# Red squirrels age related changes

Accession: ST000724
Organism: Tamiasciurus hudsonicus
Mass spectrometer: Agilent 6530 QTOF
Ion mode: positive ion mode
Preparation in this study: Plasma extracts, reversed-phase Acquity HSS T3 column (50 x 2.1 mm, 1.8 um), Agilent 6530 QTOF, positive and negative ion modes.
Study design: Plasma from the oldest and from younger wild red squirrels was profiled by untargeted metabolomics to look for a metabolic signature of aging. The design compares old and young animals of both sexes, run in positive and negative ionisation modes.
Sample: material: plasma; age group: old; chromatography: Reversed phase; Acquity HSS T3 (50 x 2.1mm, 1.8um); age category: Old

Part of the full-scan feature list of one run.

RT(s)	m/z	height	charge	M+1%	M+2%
1336	421.190	3.9e3	-	-	-
1336	786.454	3.7e3	1	62	-
1336	142.990	3.5e3	-	-	-
1336	910.538	3.5e3	1	63	86
1336	896.543	3.4e3	1	58	91
1336	658.379	3.2e3	-	-	-
1336	591.418	3.1e3	-	-	-
1336	182.983	3.1e3	-	-	-
1336	764.444	3.0e3	-	-	-
1336	730.421	3.0e3	1	67	-
1336	726.423	3.0e3	-	-	-
1336	926.549	2.9e3	1	57	-
1336	640.406	1.3e4	1	32	-
1336	734.428	7.3e3	1	43	-
1336	597.367	7.0e3	-	-	-
1336	806.549	6.9e3	-	-	-
1336	504.315	5.7e3	-	-	-
1336	706.420	5.2e3	-	-	-
1336	439.319	5.2e3	-	-	-
1336	299.258	4.7e3	-	-	-
1336	748.434	4.4e3	-	-	-
1336	679.426	4.3e3	-	-	-
1336	716.416	4.2e3	-	-	-
1336	791.546	3.8e3	-	-	-
1336	704.412	3.7e3	-	-	-
1336	312.226	3.6e3	-	-	-
1336	635.449	3.5e3	-	-	-
1336	702.405	3.5e3	-	-	-
1336	126.986	3.3e3	-	-	-
1336	561.383	3.2e3	-	-	-
1336	908.535	3.0e3	-	-	-
1336	601.369	2.9e3	-	-	-
1336	888.538	2.9e3	-	-	-
1336	168.983	2.8e3	-	-	-
1337	417.332	6.4e3	-	-	-
1337	355.227	5.5e3	-	-	-
1337	688.389	5.5e3	-	-	-
1337	816.542	5.0e3	-	-	-
1337	664.390	4.7e3	-	-	-
1337	450.278	4.4e3	-	-	-
